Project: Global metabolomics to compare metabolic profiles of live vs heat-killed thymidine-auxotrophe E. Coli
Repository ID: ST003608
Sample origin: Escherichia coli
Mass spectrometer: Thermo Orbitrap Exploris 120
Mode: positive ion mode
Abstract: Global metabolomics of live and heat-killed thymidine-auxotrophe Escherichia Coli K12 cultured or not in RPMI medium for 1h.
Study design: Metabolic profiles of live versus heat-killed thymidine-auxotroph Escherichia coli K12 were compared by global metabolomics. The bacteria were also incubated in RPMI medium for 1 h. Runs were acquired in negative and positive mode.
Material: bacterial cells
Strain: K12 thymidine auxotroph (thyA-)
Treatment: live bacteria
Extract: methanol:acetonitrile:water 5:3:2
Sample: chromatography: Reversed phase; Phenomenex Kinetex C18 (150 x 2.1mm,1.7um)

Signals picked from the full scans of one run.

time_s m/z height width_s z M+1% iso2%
1 98.512 1.4e7 1 - - -
1 98.512 1.4e7 1 - - -
2 141.959 2.0e6 2 - - -
2 99.512 1.4e6 1 - - -
2 98.512 1.4e7 1 - - -
3 89.507 7.9e6 4 - - -
4 110.020 3.6e6 2 - - -
4 90.526 1.6e6 2 - - -
4 98.512 1.3e7 2 - - -
4 98.512 1.2e7 1 - - -
4 110.020 3.2e6 2 - - -
4 84.081 1.6e6 6 - - -
6 90.526 1.7e6 3 - - -
6 89.507 7.4e6 2 1 4 -
6 141.959 2.0e6 5 - - -
7 98.512 1.2e7 2 - - -
7 113.964 1.5e6 4 - - -
8 99.512 2.1e6 2 - - -
9 98.512 1.2e7 2 - - -
9 89.507 7.2e6 1 - - -
9 99.512 2.1e6 1 - - -
10 84.081 1.5e6 2 - - -
10 113.964 1.4e6 4 - - -
10 99.512 2.2e6 1 - - -
11 98.512 1.2e7 4 - - -
11 110.020 3.1e6 2 - - -
11 90.526 1.7e6 3 - - -
11 111.020 1.5e6 3 - - -
11 141.959 1.9e6 2 - - -
12 99.512 2.3e6 5 - - -
12 110.020 3.0e6 1 - - -
12 89.507 7.1e6 2 - - -
13 111.020 1.4e6 2 - - -
14 89.507 6.7e6 3 - - -
14 84.081 1.6e6 3 - - -
15 98.512 1.2e7 2 - - -
15 99.512 2.4e6 3 - - -
15 141.959 1.9e6 6 - - -
15 113.964 1.5e6 1 - - -
16 98.512 1.1e7 2 - - -
16 110.020 3.0e6 4 - - -
16 89.507 6.6e6 1 - - -
16 99.512 2.3e6 3 - - -
16 84.081 1.4e6 2 - - -
17 182.985 2.1e6 7 - - -
17 111.020 1.5e6 2 - - -
17 89.507 6.3e6 1 1 6 -
18 89.507 6.4e6 1 1 6 -
18 98.512 1.1e7 1 - - -
18 110.020 2.9e6 1 - - -
18 89.507 6.9e6 1 1 6 -
18 182.985 2.0e6 3 - - -
18 111.020 1.5e6 4 - - -
19 89.507 6.5e6 1 1 7 -
19 141.959 1.9e6 2 - - -
19 110.020 2.8e6 2 - - -
19 113.964 1.4e6 4 - - -
19 98.512 1.1e7 4 - - -
20 99.512 2.1e6 3 - - -
20 89.507 6.2e6 1 1 7 -
21 84.081 1.6e6 5 - - -
22 111.020 1.2e6 2 - - -
22 89.507 6.5e6 4 - - -
23 141.959 1.9e6 4 - - -
23 98.512 1.1e7 4 - - -
23 182.985 1.9e6 3 - - -
23 113.964 1.4e6 7 - - -
24 89.507 6.5e6 3 - - -
24 141.959 1.9e6 5 - - -
24 111.020 1.3e6 2 - - -
25 99.512 2.0e6 1 - - -
25 84.081 1.6e6 3 - - -
25 99.512 2.0e6 2 - - -
26 98.512 1.1e7 2 - - -
28 110.020 2.8e6 6 - - -
28 99.512 2.1e6 3 - - -
29 89.507 6.1e6 1 - - -
29 182.985 2.0e6 8 - - -
29 84.081 1.5e6 2 - - -
29 84.081 1.5e6 2 - - -
29 111.020 1.2e6 2 - - -
30 98.512 1.1e7 2 1 0 -
30 98.512 1.1e7 1 1 0 -
30 89.507 6.2e6 3 - - -
30 110.020 2.7e6 3 - - -
30 99.513 1.9e6 2 - - -
32 89.507 6.4e6 2 - - -
32 110.020 2.5e6 2 - - -
32 141.959 1.8e6 5 - - -
32 82.537 1.3e6 28 - - -
33 98.512 8.5e6 2 - - -
33 73.532 2.8e6 1 - - -
33 94.045 3.1e6 2 1 1 -
33 82.537 9.8e6 1 1 1 -
33 99.512 2.1e6 3 - - -
33 83.536 1.5e6 2 - - -
33 82.537 9.6e6 2 1 1 -
33 73.532 3.2e6 1 - - -
33 111.020 1.4e6 3 - - -
33 151.035 1.2e6 2 1 5 15
34 98.512 9.4e6 2 - - -
34 90.526 2.3e6 10 - - -
34 82.537 8.6e6 1 1 1 -
34 99.512 2.0e6 2 - - -
34 182.985 1.9e6 3 - - -
34 146.165 1.2e6 1 1 7 -
34 147.113 6.4e6 1 1 6 -
34 84.081 2.1e6 6 - - -
34 171.149 1.4e6 2 1 9 -
34 188.176 3.0e7 2 1 10 -
35 226.951 2.5e7 2 1 3 1
35 242.925 1.7e7 1 1 4 7
35 90.977 8.9e6 1 - - -
35 158.964 6.9e6 1 1 2 1
35 378.900 5.6e6 1 1 6 6
35 430.914 5.5e6 2 1 6 2
35 446.888 5.4e6 1 1 7 6
35 362.926 5.2e6 2 1 5 2
35 258.899 4.2e6 1 1 4 15
35 514.875 3.8e6 1 1 9 7
35 498.901 3.5e6 2 1 8 4
35 582.863 3.3e6 1 1 8 5
35 566.889 3.2e6 2 1 9 3
35 310.913 3.0e6 1 1 5 7
35 650.850 2.9e6 1 1 12 6
35 462.862 2.6e6 1 1 7 14
35 718.838 2.6e6 1 1 18 8
35 122.925 2.5e6 1 - - -
35 394.874 2.5e6 1 1 6 14
35 174.938 2.4e6 1 - - -
35 294.939 2.4e6 2 1 5 -
35 634.876 2.3e6 2 1 9 4
35 666.824 2.1e6 1 1 17 13
35 734.812 2.0e6 1 1 15 11
35 702.864 1.9e6 1 1 11 5
35 530.849 1.9e6 1 1 8 13
35 786.825 1.9e6 1 1 13 10
35 598.837 1.8e6 1 1 10 13
35 802.799 1.6e6 1 1 22 14
35 770.851 1.3e6 1 1 11 5
35 854.813 1.3e6 1 1 15 7
35 106.951 1.3e6 1 - - -
36 326.887 1.6e6 1 - - -
36 202.078 1.3e6 14 - - -
36 287.244 5.9e6 1 1 17 -
36 98.512 3.4e6 1 - - -
36 189.179 1.3e6 1 - - -
36 104.107 1.3e6 1 - - -
37 148.060 4.2e6 2 1 5 1
37 164.930 1.3e6 3 - - -
37 98.984 1.8e6 1 - - -
37 118.086 1.4e7 2 1 6 -
37 235.165 1.8e6 1 1 10 -
38 332.562 9.0e6 1 2 23 -
38 664.117 3.5e6 1 1 22 5
38 233.113 2.3e6 1 1 9 -
39 89.507 1.7e6 2 - - -
39 348.070 7.3e6 1 1 10 1
39 370.052 1.5e6 1 1 11 -
39 247.129 8.0e6 1 1 11 -
40 308.091 8.0e7 1 1 11 4
40 275.135 1.0e7 1 1 11 -
40 268.104 9.3e6 1 1 10 -
40 330.073 9.3e6 1 1 10 11
40 290.135 8.1e6 1 1 11 -
40 230.186 7.9e6 1 1 11 -
40 251.070 3.5e6 1 - - -
40 346.047 2.5e6 1 1 10 7
40 137.046 1.7e6 1 1 4 9
40 152.057 1.5e6 1 1 5 -
40 182.081 1.4e6 1 1 10 -
40 252.109 1.2e6 1 1 10 -
40 352.055 1.2e6 1 1 11 8
40 172.956 1.2e6 3 - - -
40 98.984 4.7e6 3 - - -
40 84.081 1.2e6 2 - - -
41 98.512 5.4e6 2 - - -
41 89.507 2.9e6 2 - - -
41 110.020 1.9e6 2 - - -
42 98.512 7.7e6 2 - - -
42 89.507 3.7e6 2 - - -
42 89.507 3.8e6 1 - - -
42 172.956 1.5e6 4 1 4 34
43 275.135 1.3e6 2 1 12 -
43 98.512 7.9e6 1 - - -
43 98.512 9.8e6 1 - - -
43 268.104 1.6e6 5 1 13 -
44 89.507 5.9e6 3 - - -
44 182.985 1.4e6 1 - - -
44 90.526 1.4e6 4 - - -
44 110.020 2.9e6 1 - - -
44 99.513 1.3e6 1 - - -
45 113.964 1.4e6 3 - - -
45 182.985 1.8e6 38 - - -
45 141.959 1.6e6 55 - - -
45 172.977 1.4e6 14 1 3 -
46 98.512 1.1e7 3 - - -
46 110.020 3.3e6 2 1 0 16
46 111.020 1.3e6 12 - - -
46 89.507 6.0e6 3 - - -
